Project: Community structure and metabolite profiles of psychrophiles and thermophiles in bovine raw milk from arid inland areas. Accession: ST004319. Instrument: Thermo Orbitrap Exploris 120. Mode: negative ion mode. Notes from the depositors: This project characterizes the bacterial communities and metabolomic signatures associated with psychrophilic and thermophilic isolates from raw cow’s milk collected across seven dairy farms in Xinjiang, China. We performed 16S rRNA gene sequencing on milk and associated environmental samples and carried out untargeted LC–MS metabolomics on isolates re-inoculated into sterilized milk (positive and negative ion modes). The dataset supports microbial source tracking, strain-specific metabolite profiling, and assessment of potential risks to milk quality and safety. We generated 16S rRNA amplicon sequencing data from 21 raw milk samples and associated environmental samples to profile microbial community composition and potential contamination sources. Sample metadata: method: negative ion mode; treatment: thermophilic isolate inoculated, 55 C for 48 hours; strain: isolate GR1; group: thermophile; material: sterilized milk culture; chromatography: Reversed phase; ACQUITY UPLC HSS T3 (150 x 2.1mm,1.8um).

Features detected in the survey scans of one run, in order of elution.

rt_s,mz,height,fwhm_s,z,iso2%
444,626.4841,1.9e5,3,-,-
444,677.1990,1.8e5,2,-,-
444,698.3878,1.7e5,6,-,-
444,414.3234,1.6e5,2,-,-
444,954.7058,1.5e5,4,-,-
444,294.1800,1.5e5,9,-,-
444,588.3293,1.4e5,2,-,-
444,375.2581,1.3e5,3,-,-
444,657.4981,1.2e5,3,-,-
444,447.0845,1.2e5,3,-,-
444,823.3702,1.0e5,2,-,-
444,745.3931,9.8e4,5,-,-
444,959.7467,1.6e5,6,-,-
444,859.6798,1.6e5,8,-,-
444,606.4116,1.4e5,3,-,-
444,511.0978,1.3e5,3,-,-
444,930.6115,1.2e5,3,-,-
444,675.3613,1.1e5,2,-,-
445,583.3687,2.0e5,2,-,-
445,753.2294,1.8e5,2,-,-
445,730.9721,1.3e5,2,-,-
445,200.8593,1.1e5,3,-,-
445,662.2790,9.4e4,2,-,-
445,783.4480,2.1e5,5,-,-
445,838.1933,1.1e5,3,-,-
445,633.4389,2.1e5,7,-,-
445,745.4622,1.2e5,2,-,-
445,137.9870,1.1e5,6,-,-
445,805.5173,1.1e5,2,-,-
445,576.1857,1.1e5,3,-,-
445,437.1981,9.1e4,2,-,-
446,745.6407,1.4e5,9,-,-
446,723.9819,1.9e5,3,-,-
446,511.3085,1.7e5,3,-,-
446,555.2797,1.5e5,1,-,-
446,976.7391,1.0e5,3,-,-
446,501.3596,2.2e5,2,-,-
446,341.3066,1.4e5,4,-,-
446,925.1173,1.0e5,2,-,-
446,641.2339,9.2e4,3,-,-
447,163.1084,1.5e5,2,-,-
447,898.7530,1.2e5,3,-,-
447,979.6947,1.9e5,3,-,-
447,659.1893,1.6e5,4,-,-
447,814.3397,1.5e5,1,-,-
447,676.5018,1.3e5,3,-,-
447,716.5551,1.3e5,2,-,-
447,796.5988,1.2e5,2,-,-
447,624.2597,1.9e5,6,-,-
447,755.5599,1.6e5,4,-,-
447,730.5423,1.2e5,2,-,-
447,702.4125,1.1e5,2,-,-
448,116.9371,1.9e5,2,-,-
448,463.2925,1.7e5,3,-,-
448,132.8682,1.6e5,7,-,-
448,763.5779,1.5e5,9,-,-
448,875.5672,1.2e5,2,-,-
448,299.2233,1.6e5,1,-,-
448,117.9332,1.5e5,2,-,-
448,370.2451,1.4e5,4,-,-
448,134.8655,1.1e5,3,-,-
448,699.1351,1.0e5,2,-,-
449,682.5127,1.9e5,6,-,-
